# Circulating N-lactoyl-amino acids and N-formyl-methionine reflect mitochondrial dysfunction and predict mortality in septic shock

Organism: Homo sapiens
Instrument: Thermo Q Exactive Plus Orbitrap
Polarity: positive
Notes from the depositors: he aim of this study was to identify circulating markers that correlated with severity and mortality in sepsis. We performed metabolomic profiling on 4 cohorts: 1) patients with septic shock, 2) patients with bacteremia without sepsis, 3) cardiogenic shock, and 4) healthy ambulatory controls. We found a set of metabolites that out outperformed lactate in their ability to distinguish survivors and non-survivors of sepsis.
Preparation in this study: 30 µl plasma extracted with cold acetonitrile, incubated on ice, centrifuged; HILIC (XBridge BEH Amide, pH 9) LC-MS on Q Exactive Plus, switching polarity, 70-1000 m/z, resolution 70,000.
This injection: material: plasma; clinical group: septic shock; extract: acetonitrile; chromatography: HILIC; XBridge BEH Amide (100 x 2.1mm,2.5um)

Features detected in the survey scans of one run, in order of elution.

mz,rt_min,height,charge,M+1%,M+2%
170.081,3.91,1.9e5,-,-,-
154.050,3.91,1.6e5,-,-,-
134.060,3.91,1.5e5,-,-,-
155.045,3.91,1.5e5,-,-,-
89.035,3.91,1.5e5,-,-,-
217.069,3.91,1.3e5,-,-,-
209.117,3.91,1.1e5,-,-,-
173.103,3.91,1.1e5,-,-,-
190.053,3.91,1.1e5,-,-,-
343.006,3.91,9.7e4,-,-,-
152.057,3.91,8.9e4,-,-,-
98.919,3.91,8.4e4,-,-,-
254.824,3.91,8.1e4,-,-,-
274.165,3.91,7.7e4,-,-,-
345.003,3.91,7.6e4,-,-,-
112.896,3.91,7.2e4,-,-,-
162.058,3.91,6.3e4,-,-,-
287.100,3.91,5.9e4,-,-,-
189.087,3.91,5.8e4,-,-,-
341.009,3.91,5.7e4,-,-,-
249.021,3.91,5.4e4,-,-,-
316.776,3.91,5.4e4,-,-,-
718.023,3.91,5.3e4,-,-,-
263.139,3.91,5.1e4,-,-,-
716.025,3.91,4.8e4,-,-,-
200.859,3.91,4.8e4,-,-,-
139.025,3.91,4.6e4,-,-,-
134.027,3.93,5.4e5,-,-,-
431.221,3.93,2.9e5,-,-,-
96.922,3.93,2.6e5,-,-,-
171.063,3.93,2.3e5,-,-,-
75.055,3.93,2.3e5,-,-,-
125.071,3.93,2.0e5,-,-,-
88.022,3.93,1.8e5,-,-,-
198.862,3.93,1.3e5,-,-,-
196.865,3.93,1.3e5,-,-,-
263.103,3.93,1.2e5,-,-,-
138.907,3.93,1.1e5,-,-,-
376.269,3.93,9.9e4,-,-,-
162.022,3.93,9.3e4,-,-,-
368.254,3.93,8.9e4,-,-,-
237.087,3.93,8.4e4,-,-,-
291.070,3.93,8.0e4,-,-,-
140.904,3.93,7.7e4,-,-,-
173.075,3.93,6.2e4,-,-,-
106.065,3.93,5.6e4,-,-,-
150.055,3.93,5.2e4,-,-,-
347.961,3.93,4.9e4,-,-,-
320.097,3.93,4.6e4,-,-,-
172.133,3.93,4.4e4,-,-,-
152.071,3.95,7.2e5,1,8,-
300.181,3.95,7.6e4,-,-,-
138.092,3.95,6.2e4,-,-,-
544.308,3.95,4.5e4,-,-,-
416.593,3.97,1.9e5,2,38,-
174.113,3.97,1.3e5,-,-,-
183.069,3.97,1.3e5,-,-,-
174.998,3.97,9.3e4,-,-,-
238.071,3.97,9.1e4,-,-,-
275.106,3.97,8.4e4,-,-,-
251.126,3.97,8.1e4,-,-,-
236.998,3.97,7.5e4,-,-,-
224.074,3.97,4.8e4,-,-,-
128.933,3.97,4.3e4,-,-,-
86.096,3.99,4.6e5,-,-,-
73.076,3.99,1.8e5,-,-,-
227.053,3.99,1.1e5,-,-,-
579.944,3.99,4.6e4,-,-,-
297.088,3.99,4.3e4,-,-,-
87.055,4.01,1.1e6,-,-,-
307.020,4.01,2.5e5,-,-,-
205.051,4.01,5.7e4,-,-,-
346.018,4.01,4.1e4,-,-,-
428.301,4.03,5.4e5,1,29,-
104.992,4.03,2.5e5,-,-,-
87.100,4.03,1.6e5,-,-,-
309.017,4.03,7.5e4,-,-,-
522.154,4.03,4.9e4,-,-,-
157.076,4.05,3.8e5,-,-,-
475.133,4.05,3.7e5,1,23,-
244.154,4.05,3.4e5,1,12,-
199.001,4.05,3.3e5,-,-,-
138.055,4.05,3.0e5,-,-,-
176.038,4.05,2.6e5,-,-,-
558.291,4.05,2.4e5,-,-,-
265.035,4.05,2.4e5,-,-,-
701.204,4.05,1.7e5,-,-,-
679.222,4.05,1.5e5,-,-,-
117.114,4.05,1.4e5,-,-,-
563.246,4.05,1.4e5,-,-,-
158.084,4.05,1.2e5,-,-,-
525.330,4.05,1.0e5,-,-,-
585.228,4.05,9.8e4,-,-,-
395.196,4.05,7.4e4,-,-,-
264.123,4.05,6.6e4,-,-,-
297.167,4.05,5.0e4,-,-,-
346.222,4.05,4.6e4,-,-,-
144.081,4.07,1.1e6,1,11,-
132.081,4.07,9.5e5,-,-,-
344.102,4.07,7.4e5,-,-,-
747.369,4.07,7.0e5,-,-,-
130.065,4.07,6.3e5,-,-,-
587.244,4.07,5.6e5,1,33,-
206.095,4.07,5.2e5,-,-,-
431.169,4.07,3.9e5,-,-,-
170.060,4.07,3.7e5,-,-,-
117.057,4.07,3.0e5,-,-,-
253.109,4.07,2.8e5,-,-,-
176.128,4.07,2.7e5,-,-,-
304.212,4.07,2.4e5,-,-,-
143.073,4.07,2.2e5,-,-,-
189.068,4.07,1.9e5,-,-,-
581.236,4.07,1.8e5,-,-,-
380.256,4.07,1.7e5,-,-,-
119.068,4.07,1.7e5,-,-,-
160.076,4.07,1.6e5,-,-,-
142.065,4.07,1.6e5,-,-,-
273.065,4.07,1.6e5,-,-,-
338.150,4.07,1.4e5,-,-,-
331.227,4.07,1.4e5,-,-,-
254.107,4.07,1.4e5,-,-,-
115.054,4.07,1.4e5,-,-,-
219.076,4.07,1.2e5,-,-,-
291.031,4.07,1.2e5,-,-,-
94.065,4.07,1.1e5,-,-,-
218.093,4.07,1.1e5,-,-,-
221.092,4.07,1.1e5,-,-,-
477.213,4.07,1.0e5,-,-,-
525.269,4.07,9.6e4,-,-,-
228.076,4.07,9.5e4,-,-,-
462.197,4.07,8.8e4,-,-,-
517.330,4.07,8.8e4,-,-,-
268.105,4.07,7.6e4,-,-,-
119.086,4.07,7.3e4,-,-,-
462.233,4.07,6.7e4,-,-,-
314.147,4.07,6.3e4,-,-,-
457.161,4.07,6.1e4,-,-,-
375.098,4.07,4.6e4,-,-,-
386.124,4.07,4.3e4,-,-,-
91.054,4.09,9.8e5,1,5,-
708.359,4.09,5.0e5,1,35,-
359.124,4.09,2.1e5,-,-,-
758.569,4.09,1.7e5,1,58,-
235.071,4.09,1.1e5,-,-,-
138.013,4.09,1.1e5,-,-,-
761.588,4.09,7.2e4,-,-,-
474.342,4.09,6.8e4,-,-,-
528.198,4.09,6.0e4,-,-,-
446.135,4.09,5.2e4,-,-,-
126.012,4.11,8.5e5,-,-,-
260.047,4.11,3.8e5,-,-,-
93.070,4.11,3.1e5,-,-,-
317.103,4.11,2.4e5,-,-,-
297.005,4.11,2.3e5,-,-,-
436.121,4.11,2.0e5,-,-,-
74.024,4.11,1.9e5,-,-,-
148.076,4.11,1.7e5,-,-,-
668.400,4.11,1.3e5,-,-,-
183.102,4.11,1.0e5,-,-,-
104.062,4.11,8.6e4,-,-,-
479.128,4.11,7.7e4,-,-,-
74.071,4.11,7.6e4,-,-,-
170.092,4.11,7.4e4,-,-,-
312.155,4.11,5.9e4,-,-,-
229.154,4.11,5.7e4,-,-,-
116.082,4.11,5.7e4,-,-,-
329.005,4.11,4.8e4,-,-,-
87.046,4.11,4.4e4,-,-,-
330.098,4.11,4.2e4,-,-,-
167.084,4.13,1.2e6,-,-,-
115.075,4.13,9.3e5,-,-,-
94.065,4.13,7.9e5,1,8,-
190.086,4.13,6.9e5,-,-,-
136.076,4.13,5.5e5,-,-,-
253.056,4.13,5.1e5,-,-,-
723.882,4.13,4.7e5,1,16,32
247.048,4.13,4.7e5,-,-,-
890.015,4.13,4.4e5,1,41,46
85.028,4.13,3.8e5,-,-,-
287.160,4.13,3.8e5,-,-,-
77.038,4.13,3.5e5,-,-,-
877.024,4.13,3.3e5,-,-,-
207.113,4.13,3.2e5,-,-,-
234.167,4.13,3.2e5,-,-,-
397.111,4.13,2.7e5,-,-,-
911.996,4.13,2.5e5,-,-,-
198.062,4.13,2.2e5,-,-,-
102.046,4.13,2.0e5,-,-,-
275.124,4.13,1.9e5,-,-,-
912.929,4.13,1.7e5,-,-,-
119.073,4.13,1.4e5,-,-,-
105.070,4.13,1.4e5,-,-,-
97.065,4.13,1.3e5,-,-,-
304.154,4.13,1.2e5,-,-,-
130.097,4.13,1.2e5,-,-,-
297.106,4.13,1.2e5,-,-,-
174.055,4.13,1.2e5,-,-,-
426.285,4.13,1.1e5,-,-,-
872.985,4.13,1.0e5,-,-,-
158.117,4.13,8.2e4,-,-,-
87.026,4.13,8.0e4,-,-,-
130.159,4.13,7.3e4,-,-,-
119.367,4.13,7.1e4,-,-,-
200.140,4.13,6.1e4,-,-,-
147.113,4.13,5.9e4,-,-,-
101.035,4.13,5.8e4,-,-,-
623.182,4.13,5.7e4,-,-,-
422.195,4.13,5.7e4,-,-,-
282.027,4.13,4.8e4,-,-,-
782.568,4.13,4.7e4,-,-,-
707.907,4.15,9.6e5,1,11,25
646.416,4.15,6.5e5,1,39,-
702.952,4.15,5.8e5,1,21,36
794.468,4.15,3.3e5,-,-,-
651.372,4.15,3.2e5,1,40,-
685.925,4.15,2.7e5,-,-,-
214.087,4.15,2.5e5,-,-,-
214.143,4.15,2.2e5,-,-,-
281.113,4.15,1.9e5,-,-,-
666.384,4.15,1.7e5,-,-,-
163.086,4.15,1.6e5,-,-,-
673.353,4.15,1.5e5,-,-,-
236.171,4.15,1.5e5,-,-,-
176.139,4.15,1.4e5,-,-,-
296.149,4.15,1.4e5,-,-,-
164.925,4.15,1.3e5,-,-,-
345.213,4.15,1.1e5,-,-,-
687.923,4.15,1.1e5,-,-,-
316.114,4.15,1.0e5,-,-,-
257.155,4.15,9.9e4,-,-,-
173.081,4.15,9.8e4,-,-,-
513.299,4.15,9.0e4,-,-,-
501.198,4.15,7.7e4,-,-,-
71.049,4.15,7.6e4,-,-,-
371.124,4.15,7.2e4,-,-,-
261.094,4.15,5.4e4,-,-,-
93.021,4.15,4.8e4,-,-,-
149.019,4.17,9.6e5,-,-,-
664.369,4.17,2.8e5,-,-,-
302.196,4.17,2.4e5,-,-,-
120.075,4.17,1.6e5,-,-,-
226.024,4.17,1.1e5,-,-,-
268.009,4.17,1.0e5,-,-,-
472.327,4.17,9.1e4,-,-,-
817.020,4.19,6.7e5,-,-,-
80.948,4.19,2.0e5,-,-,-
629.389,4.19,1.3e5,-,-,-
176.066,4.21,9.3e5,-,-,-
246.108,4.21,5.8e5,-,-,-
132.050,4.21,4.0e5,-,-,-
326.146,4.21,3.1e5,-,-,-
191.081,4.21,2.4e5,-,-,-
223.021,4.21,1.2e5,-,-,-
815.817,4.23,8.8e5,-,-,-
800.846,4.23,6.7e5,-,-,-
75.031,4.23,2.3e5,-,-,-
101.104,4.23,2.2e5,-,-,-
489.299,4.23,1.9e5,-,-,-
131.277,4.23,1.8e5,-,-,-
309.142,4.23,1.4e5,-,-,-
226.082,4.23,1.2e5,-,-,-
158.092,4.23,1.0e5,-,-,-
587.286,4.23,8.6e4,-,-,-
85.662,4.23,7.7e4,-,-,-
817.816,4.23,7.4e4,-,-,-
86.534,4.23,7.3e4,-,-,-
73.028,4.23,6.6e4,-,-,-
312.117,4.23,6.3e4,-,-,-
180.102,4.23,6.0e4,-,-,-
290.135,4.25,6.0e5,1,19,-
981.951,4.25,5.2e5,1,33,-
985.946,4.25,2.2e5,-,-,-
88.317,4.25,2.2e5,-,-,-
144.982,4.25,1.7e5,-,-,-
248.043,4.25,1.4e5,-,-,-
403.189,4.25,8.8e4,-,-,-
620.400,4.25,8.2e4,-,-,-
786.599,4.25,7.1e4,-,-,-
112.051,4.25,6.2e4,-,-,-
188.092,4.25,5.3e4,-,-,-
228.232,4.25,5.2e4,-,-,-
86.427,4.27,1.0e6,-,-,-
173.128,4.27,9.7e5,-,-,-
101.105,4.27,5.5e5,-,-,-
100.992,4.27,5.4e5,-,-,-
88.430,4.27,5.0e5,-,-,-
402.285,4.27,1.3e5,-,-,-
898.935,4.27,1.1e5,-,-,-
190.107,4.27,1.0e5,-,-,-
243.084,4.27,9.8e4,-,-,-
227.236,4.27,9.8e4,-,-,-
104.769,4.27,9.1e4,-,-,-
383.258,4.27,4.9e4,-,-,-
313.931,4.28,2.7e5,-,-,-
86.539,4.28,2.0e5,-,-,-
558.882,4.28,1.8e5,-,-,-
674.374,4.28,1.6e5,1,43,-
92.877,4.28,1.6e5,-,-,-
198.719,4.28,1.2e5,-,-,-
376.511,4.28,8.7e4,-,-,-
115.087,4.30,1.2e6,1,6,-
212.103,4.30,7.8e5,1,13,-
640.369,4.30,2.2e5,-,-,-
132.066,4.30,1.7e5,-,-,-
331.226,4.30,1.2e5,-,-,-
218.139,4.30,1.1e5,-,-,-
386.947,4.30,6.3e4,-,-,-
285.936,4.30,6.2e4,-,-,-
88.431,4.32,6.6e5,-,-,-
560.306,4.32,4.5e5,1,32,-
295.152,4.32,4.4e5,-,-,-
594.234,4.32,2.4e5,-,-,-
414.053,4.32,2.4e5,-,-,-
404.264,4.32,1.9e5,-,-,-
126.012,4.32,1.7e5,-,-,-
408.180,4.32,1.0e5,-,-,-
286.060,4.32,1.0e5,-,-,-
818.887,4.32,1.0e5,-,-,-
638.353,4.32,9.9e4,-,-,-
187.058,4.32,8.6e4,-,-,-
88.542,4.32,8.3e4,-,-,-
604.108,4.32,7.5e4,-,-,-
70.065,4.32,6.9e4,-,-,-
97.076,4.32,6.7e4,-,-,-
127.086,4.32,5.6e4,-,-,-
266.106,4.32,5.3e4,-,-,-
136.062,4.32,5.3e4,-,-,-
364.098,4.34,1.3e6,-,-,-
242.068,4.34,1.1e6,2,17,-
114.055,4.34,1.0e6,-,-,-
536.181,4.34,5.0e5,1,24,-
618.385,4.34,3.6e5,1,44,-
245.077,4.34,3.4e5,-,-,-
324.058,4.34,3.1e5,-,-,-
125.004,4.34,2.4e5,-,-,-
96.081,4.34,2.3e5,-,-,-
255.134,4.34,2.2e5,-,-,-
598.088,4.34,2.2e5,-,-,-
263.139,4.34,2.0e5,-,-,-
368.048,4.34,1.7e5,-,-,-
352.053,4.34,1.5e5,-,-,-
454.096,4.34,1.5e5,-,-,-
156.023,4.34,1.2e5,-,-,-
89.071,4.34,1.2e5,-,-,-
329.211,4.34,1.1e5,-,-,-
167.027,4.34,9.9e4,-,-,-
275.110,4.34,9.5e4,-,-,-
115.050,4.34,8.3e4,-,-,-
277.045,4.34,7.7e4,-,-,-
279.158,4.34,7.0e4,-,-,-
120.281,4.34,6.6e4,-,-,-
178.035,4.34,5.3e4,-,-,-
278.171,4.36,2.6e5,-,-,-
400.269,4.36,2.5e5,-,-,-
116.034,4.36,2.5e5,-,-,-
90.055,4.36,2.2e5,-,-,-
200.128,4.36,2.0e5,-,-,-
948.950,4.36,1.1e5,-,-,-
347.222,4.36,1.1e5,-,-,-
210.021,4.36,8.4e4,-,-,-
134.058,4.36,8.3e4,-,-,-
822.919,4.36,7.4e4,-,-,-
327.008,4.36,4.5e4,-,-,-
258.074,4.38,6.2e5,-,-,-
202.107,4.38,3.9e5,-,-,-
606.348,4.38,3.3e5,1,35,-
632.400,4.38,2.4e5,1,32,-
111.053,4.38,2.0e5,-,-,-
159.113,4.38,1.8e5,-,-,-
615.373,4.38,1.8e5,-,-,-
403.321,4.38,1.7e5,-,-,-
159.149,4.38,1.5e5,-,-,-
374.153,4.38,1.5e5,-,-,-
254.107,4.38,1.3e5,-,-,-
134.118,4.38,1.2e5,-,-,-
385.310,4.38,1.2e5,-,-,-
111.055,4.38,7.2e4,-,-,-
272.149,4.38,5.2e4,-,-,-
311.200,4.38,4.5e4,-,-,-
88.039,4.38,4.1e4,-,-,-
132.108,4.40,1.2e6,-,-,-
160.097,4.40,1.1e6,-,-,-
155.043,4.40,5.7e5,-,-,-
519.088,4.40,3.5e5,-,-,-
291.191,4.40,2.4e5,-,-,-
293.136,4.40,2.2e5,-,-,-
171.017,4.40,2.1e5,-,-,-
253.109,4.40,2.1e5,-,-,-
616.370,4.40,2.1e5,-,-,-
361.246,4.40,1.8e5,-,-,-
301.096,4.40,1.5e5,-,-,-
268.090,4.40,1.3e5,-,-,-
277.096,4.40,1.1e5,-,-,-
279.134,4.40,1.0e5,-,-,-
146.980,4.40,6.7e4,-,-,-
931.897,4.40,6.4e4,-,-,-
288.181,4.40,6.3e4,-,-,-
314.147,4.40,5.2e4,-,-,-
110.071,4.40,4.8e4,-,-,-
274.165,4.42,7.6e5,1,9,-
